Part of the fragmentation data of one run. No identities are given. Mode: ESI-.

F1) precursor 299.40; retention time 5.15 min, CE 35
154.33	0.174
196.35	0.258
299.58	1.000

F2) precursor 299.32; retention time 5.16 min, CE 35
136.14	0.111
154.26	1.000
196.69	0.488
299.47	0.355

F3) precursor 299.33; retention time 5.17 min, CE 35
154.12	0.326
196.37	0.561
238.28	0.553
238.80	0.030
299.70	1.000

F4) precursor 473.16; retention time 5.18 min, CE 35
154.34	0.197
155.31	0.122
171.39	1.000
172.43	0.756
298.52	0.575
299.42	0.102
300.00	0.059
328.22	0.087
348.32	0.098
350.37	0.035
352.86	0.071
372.48	0.130
432.41	0.039
456.72	0.047

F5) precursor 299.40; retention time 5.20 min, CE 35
154.15	0.931
196.39	0.741
238.30	0.069
299.71	1.000

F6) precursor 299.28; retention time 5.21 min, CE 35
154.14	0.016
196.41	0.138
299.57	1.000

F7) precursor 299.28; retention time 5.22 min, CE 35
196.36	0.957
238.60	1.000

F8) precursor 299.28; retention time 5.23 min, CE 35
154.26	0.537
196.37	1.000
197.13	0.066
238.16	0.421
258.31	0.099
299.51	0.760

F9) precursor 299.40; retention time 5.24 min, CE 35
112.11	0.035
196.36	0.223
197.14	0.035
238.32	0.131
299.54	1.000

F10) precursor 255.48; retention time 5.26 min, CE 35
149.89	0.089
152.37	0.044
158.55	0.228
167.28	0.051
170.71	0.038
171.44	0.348
187.38	0.120
192.56	0.184
208.44	0.051
211.07	0.133
227.52	0.171
234.50	0.127
235.24	0.051
255.35	1.000

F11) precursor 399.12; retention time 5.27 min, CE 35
226.56	0.195
254.38	0.333
274.34	0.224
294.28	0.229
298.32	0.505
314.41	0.195
316.31	0.205
318.44	0.395
334.42	0.224
338.39	0.538
339.68	0.200
350.30	0.167
358.42	1.000
378.49	0.971

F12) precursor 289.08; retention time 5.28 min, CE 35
136.45	0.122
156.31	0.150
182.34	0.102
184.50	0.136
204.60	0.150
214.08	0.122
220.14	0.102
224.32	0.116
228.25	0.762
232.33	1.000
240.40	0.095
248.35	0.571
249.30	0.163
268.35	0.361

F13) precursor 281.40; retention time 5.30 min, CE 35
156.36	0.119
170.38	0.284
176.47	0.224
196.56	0.119
204.14	0.075
216.53	0.358
220.47	0.403
234.17	0.089
237.20	0.075
240.46	0.462
260.45	0.358
261.35	0.328
261.96	0.268
281.35	1.000

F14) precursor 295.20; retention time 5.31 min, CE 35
116.48	0.184
118.20	0.229
162.30	0.239
190.09	0.495
210.39	0.358
214.46	0.156
230.34	0.799
234.32	0.670
250.31	0.229
254.37	0.495
266.43	0.349
274.37	1.000
276.06	0.239
276.43	0.285

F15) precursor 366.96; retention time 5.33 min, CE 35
152.28	0.127
168.48	0.088
222.25	0.153
262.40	0.172
264.41	0.101
282.58	0.117
292.21	0.104
294.22	0.094
298.52	1.000
302.47	0.133
306.42	0.516
318.39	0.123
326.42	0.500
346.33	0.503

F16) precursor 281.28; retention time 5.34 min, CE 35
152.28	0.146
156.59	0.549
176.26	0.487
184.84	0.171
192.41	0.622
194.62	0.756
196.13	0.427
204.32	0.305
216.46	0.439
220.50	0.670
234.30	0.549
240.45	0.305
260.42	1.000
281.36	0.232

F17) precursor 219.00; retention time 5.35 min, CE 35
109.24	0.064
154.22	0.246
155.16	0.041
156.38	0.161
170.22	0.032
171.50	0.071
172.38	1.000
173.37	0.041
198.36	0.064

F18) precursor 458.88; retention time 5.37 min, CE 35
306.39	0.257
312.37	0.281
314.67	0.574
330.40	0.257
334.48	0.791
352.45	0.273
354.39	0.747
358.38	0.574
374.51	0.341
378.44	1.000
398.43	0.996
418.41	0.735
438.37	0.931
440.37	0.309

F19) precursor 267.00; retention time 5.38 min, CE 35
116.39	0.157
162.22	0.506
164.38	0.362
178.21	0.145
182.32	0.543
184.56	0.362
198.95	0.241
202.31	0.157
206.33	0.627
216.58	0.338
222.32	0.217
226.32	0.639
246.34	1.000
248.32	0.205

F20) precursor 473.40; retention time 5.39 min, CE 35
298.52	0.367
324.36	0.612
328.31	1.000
332.44	0.388
348.36	0.816
349.37	0.184
357.73	0.163
368.60	0.367
372.38	0.245
373.32	0.184
392.50	0.592
412.29	0.245
432.48	0.163
452.39	0.245

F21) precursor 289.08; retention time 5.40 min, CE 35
112.38	0.102
134.40	0.203
142.68	0.102
164.45	0.288
168.46	0.152
204.07	0.127
220.37	0.263
224.36	0.246
228.26	0.390
232.28	1.000
234.38	0.720
242.15	0.136
242.86	0.127
268.34	0.534

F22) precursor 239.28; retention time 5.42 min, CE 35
134.44	0.103
152.31	0.103
154.41	0.734
166.45	0.217
170.29	0.256
170.69	0.172
174.35	0.281
178.22	0.532
190.53	0.335
194.45	0.971
196.27	0.172
198.39	1.000
218.48	0.586
222.49	0.148

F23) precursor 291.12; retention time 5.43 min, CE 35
154.68	0.145
180.24	0.218
186.38	1.000
206.56	0.572
208.27	0.169
210.29	0.290
222.03	0.121
226.42	0.306
230.50	0.210
233.95	0.226
250.42	0.564
262.58	0.137
270.38	0.484
272.57	0.193

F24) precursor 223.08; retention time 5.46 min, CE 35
116.33	0.500
120.40	0.199
134.40	0.152
140.30	0.299
154.31	0.281
155.31	0.130
158.35	0.436
162.35	0.172
176.34	0.103
178.35	0.404
182.32	1.000
183.11	0.188
202.37	0.909
204.39	0.109

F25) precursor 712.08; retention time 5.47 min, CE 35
304.10	0.540
326.61	0.315
330.57	0.371
352.40	0.315
371.60	0.303
395.64	0.337
398.38	0.337
487.45	0.382
527.43	0.449
537.50	0.348
591.59	0.697
631.72	0.348
691.67	0.921
711.71	1.000

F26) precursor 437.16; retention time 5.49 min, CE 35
195.37	0.667
196.35	0.289
204.25	0.535
239.80	0.251
272.41	0.403
312.58	0.403
328.41	0.289
356.42	0.503
372.48	0.258
374.51	0.302
375.76	0.459
376.34	0.327
396.40	0.648
416.43	1.000

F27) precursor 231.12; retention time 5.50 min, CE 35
124.10	0.036
140.13	0.051
162.35	0.253
166.37	0.051
170.26	0.080
182.49	0.391
184.31	0.406
190.49	0.275
202.65	0.058
210.36	1.000
212.42	0.087

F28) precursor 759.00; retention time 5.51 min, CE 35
298.42	0.271
374.37	0.259
378.62	0.358
384.54	0.259
396.24	0.247
446.39	0.235
468.71	0.235
472.44	0.259
510.71	0.296
550.72	0.271
554.67	0.778
594.57	0.235
698.57	0.494
758.73	1.000

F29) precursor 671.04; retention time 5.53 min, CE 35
352.67	0.467
356.52	0.400
366.57	0.516
380.55	0.450
388.47	0.467
416.16	0.800
422.39	0.800
426.45	0.583
436.47	0.500
466.54	1.000
526.36	0.433
570.63	0.516
590.46	0.583
650.68	0.483

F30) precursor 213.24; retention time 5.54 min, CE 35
100.27	0.074
106.29	0.114
144.19	0.250
151.07	0.051
164.29	0.170
166.39	0.034
168.15	0.125
172.46	0.631
192.26	0.699
192.67	0.221
197.34	1.000
210.68	0.080
213.36	0.659

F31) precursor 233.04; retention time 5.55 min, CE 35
124.36	0.079
128.27	0.049
147.26	0.098
164.30	0.234
172.32	0.091
186.35	0.200
192.40	0.185
204.27	0.125
212.30	0.113
214.29	1.000

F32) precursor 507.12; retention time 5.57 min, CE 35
280.79	0.339
302.51	0.358
322.44	0.385
340.40	0.330
342.46	0.248
354.48	0.248
358.31	0.376
378.50	0.459
382.34	0.312
402.51	0.266
426.43	0.477
446.43	0.514
466.46	0.468
486.48	1.000

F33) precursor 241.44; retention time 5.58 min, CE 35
116.36	1.000
120.43	0.092
132.37	0.508
136.41	0.169
154.39	0.200
156.46	0.154
168.26	0.138
180.52	0.216
182.40	0.092
196.60	0.354
201.51	0.231
220.31	0.585
222.51	0.092
241.35	0.431

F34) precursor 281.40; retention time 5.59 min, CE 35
116.06	0.286
132.36	0.179
150.28	0.190
156.35	0.298
177.48	0.238
196.07	0.298
210.50	0.238
217.29	0.190
220.45	0.988
221.32	0.452
240.46	0.440
260.38	1.000
261.47	0.202
281.35	0.952

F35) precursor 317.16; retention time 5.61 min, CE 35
164.42	0.842
192.51	0.447
204.36	0.359
212.48	0.535
214.36	0.465
216.28	0.368
228.46	0.359
232.36	1.000
256.29	0.842
270.47	0.482
271.18	0.421
276.46	0.964
296.57	0.553
298.36	0.737

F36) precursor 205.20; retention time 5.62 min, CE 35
116.22	0.465
120.37	0.450
136.11	0.141
136.61	0.141
144.39	0.084
154.42	0.070
160.25	0.169
164.40	1.000
176.45	0.352
184.36	0.676
184.90	0.282

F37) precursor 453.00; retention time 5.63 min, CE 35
306.47	0.459
308.54	0.436
328.36	0.971
348.51	0.634
352.47	0.541
364.51	0.262
372.41	0.395
374.64	0.244
392.42	0.576
394.42	0.273
406.74	1.000
407.51	0.395
412.43	0.837
432.48	0.744

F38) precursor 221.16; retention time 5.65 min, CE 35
116.20	0.124
132.56	0.285
136.64	0.233
152.35	0.131
154.33	1.000
156.29	0.343
172.44	0.299
173.31	0.190
174.40	0.598
175.27	0.219
176.43	0.620
180.51	0.387
192.28	0.233
200.55	0.314

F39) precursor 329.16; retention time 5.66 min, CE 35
112.26	0.133
132.38	0.117
192.15	0.113
222.57	0.152
232.39	0.176
242.42	0.113
244.39	0.168
264.53	0.133
268.26	0.355
284.26	0.117
288.34	0.281
289.94	0.109
308.41	1.000
310.71	0.148

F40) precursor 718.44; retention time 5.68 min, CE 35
312.00	0.414
338.31	0.414
400.16	0.862
416.18	0.552
450.54	0.483
454.49	0.655
488.47	0.448
494.45	0.621
554.42	0.621
574.74	0.621
577.96	1.000
678.72	0.724
718.05	0.448
718.84	0.828

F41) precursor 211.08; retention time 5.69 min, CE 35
122.31	0.193
136.49	0.321
140.57	0.211
142.27	0.129
146.19	0.496
155.65	0.211
160.32	0.165
164.42	0.239
166.53	0.523
170.29	1.000
172.41	0.257
182.37	0.092
190.65	0.808
192.50	0.193

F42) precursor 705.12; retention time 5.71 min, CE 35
388.34	0.423
400.45	0.438
416.50	0.409
438.43	0.380
440.51	0.474
460.48	0.540
480.49	0.540
498.57	0.489
500.51	0.482
520.55	0.431
540.54	0.562
644.63	0.489
684.67	0.745
704.72	1.000

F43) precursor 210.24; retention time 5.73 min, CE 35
111.12	0.056
124.62	0.040
125.34	0.037
145.59	0.067
155.30	0.150
163.24	0.052
165.86	0.032
171.43	1.000
189.42	0.044
191.30	0.059

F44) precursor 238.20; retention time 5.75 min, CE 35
125.05	0.119
149.61	0.119
157.26	0.195
166.21	0.271
175.47	0.110
177.53	0.627
178.43	0.203
193.36	1.000
194.46	0.153
197.16	0.186
199.28	0.584
209.52	0.203
217.55	0.754
238.26	0.288

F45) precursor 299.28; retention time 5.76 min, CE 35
130.28	0.069
154.32	0.493
174.28	0.080
190.28	0.062
194.53	0.103
196.42	1.000
212.29	0.062
214.32	0.205
230.31	0.103
238.43	0.901
252.39	0.106
258.32	0.084
278.43	0.360
280.42	0.138

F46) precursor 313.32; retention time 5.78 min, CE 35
188.40	0.330
190.49	0.132
204.77	0.209
208.67	0.242
214.92	0.198
222.73	0.242
224.31	0.242
227.92	0.165
228.54	0.242
252.91	0.176
272.52	1.000
278.67	0.308
292.33	0.758
294.15	0.154

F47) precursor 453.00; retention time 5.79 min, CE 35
172.80	0.248
300.51	0.185
306.35	0.255
308.39	0.497
328.46	0.809
344.51	0.452
348.39	0.427
352.51	0.331
368.63	0.229
372.32	0.299
388.43	0.210
392.41	1.000
412.48	0.675
432.31	0.847

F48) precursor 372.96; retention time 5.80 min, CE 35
154.45	0.070
228.22	0.046
248.46	0.086
268.30	0.061
278.55	0.149
304.35	0.064
312.56	1.000
313.68	0.042
332.42	0.102
352.51	0.191
354.31	0.045

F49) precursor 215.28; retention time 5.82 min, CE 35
154.39	0.491
155.19	0.233
156.40	1.000
157.35	0.362
194.35	0.129
196.08	0.259
215.53	0.250

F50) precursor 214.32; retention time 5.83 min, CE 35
130.31	0.058
155.38	1.000
156.21	0.202

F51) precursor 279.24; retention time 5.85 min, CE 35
130.43	0.167
144.45	0.056
176.37	0.130
192.21	0.278
195.12	0.333
198.43	0.148
208.50	0.111
210.04	0.370
214.58	0.722
218.29	0.519
232.24	1.000
232.85	0.130
234.27	0.056
238.13	0.185

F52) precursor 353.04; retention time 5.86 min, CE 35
159.72	0.196
188.38	0.143
226.55	0.116
246.27	0.118
248.37	0.209
268.39	0.110
270.53	0.127
272.42	0.163
292.30	0.231
304.47	0.146
308.42	0.113
312.46	0.400
332.44	1.000
334.44	0.113

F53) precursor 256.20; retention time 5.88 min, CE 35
111.32	0.094
119.68	0.283
138.48	0.151
171.31	0.170
188.97	0.302
194.34	0.075
215.30	0.490
215.91	0.057
235.44	1.000
238.12	0.094

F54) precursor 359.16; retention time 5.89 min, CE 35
185.24	0.110
190.24	0.121
214.12	0.113
226.60	0.127
232.47	0.113
234.38	0.228
254.39	1.000
274.26	0.208
278.25	0.107
298.37	0.593
316.46	0.179
318.39	0.965
338.41	0.945
340.39	0.237

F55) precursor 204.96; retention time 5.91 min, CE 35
116.34	0.598
120.35	0.372
140.36	0.131
144.67	0.307
154.14	0.124
156.25	0.095
160.31	0.212
160.79	0.153
164.25	1.000
176.44	0.270
184.43	0.503
185.13	0.299
189.84	0.175
205.15	0.336

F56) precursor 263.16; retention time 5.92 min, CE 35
154.44	0.046
156.42	0.185
158.38	0.069
178.31	0.156
179.07	0.052
182.35	0.104
194.52	0.243
198.40	0.116
202.42	0.092
214.44	0.260
216.59	0.040
222.45	0.439
234.23	0.179
242.41	1.000

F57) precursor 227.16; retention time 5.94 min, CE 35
136.32	0.089
142.31	0.638
156.22	0.109
158.88	0.059
162.31	1.000
164.38	0.114
166.43	0.139
178.49	0.183
180.57	0.054
182.50	0.282
186.35	0.292
198.38	0.054
206.35	0.470
208.76	0.074

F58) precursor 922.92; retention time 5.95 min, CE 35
375.12	0.375
424.70	0.417
444.45	0.625
608.76	0.750
610.47	0.750
611.52	0.667
628.70	0.417
656.80	0.583
698.40	0.625
716.75	0.417
724.50	0.875
738.63	0.875
742.72	1.000
922.73	0.875

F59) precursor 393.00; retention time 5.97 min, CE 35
172.60	0.175
184.60	0.164
228.36	0.258
268.39	0.142
304.57	0.122
306.33	0.267
308.33	0.225
312.44	0.561
332.50	0.531
344.50	0.225
348.44	0.139
352.38	0.984
372.40	1.000
374.53	0.267

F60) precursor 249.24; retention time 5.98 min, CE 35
116.57	0.161
140.19	0.129
154.32	0.339
164.09	0.161
164.71	0.161
176.81	0.161
182.23	0.484
184.43	0.274
188.40	0.129
200.40	0.435
204.50	0.226
208.21	0.306
220.33	0.484
228.41	1.000

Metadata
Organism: Mus musculus
MS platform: ABI Sciex 5500 QTrap
Preparation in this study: Lens homogenized in PBS, chloroform/methanol extraction with NaCl phase separation, dried organic phase reconstituted in chloroform/methanol; reversed-phase C18 LC, negative mode on ABI Sciex 5500 QTrap (EMS with IDA, precursor scans).
Genotype: wild type
Method: EMS with IDA, negative mode, C18
Material: embryonic eye lens
Time: embryonic day 18.5
Sample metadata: sample source: Eye lens tissue
Dataset: Deficiency in glutathione peroxidase 4 (GPX4) results in abnormal lens development and newborn cataract
Repository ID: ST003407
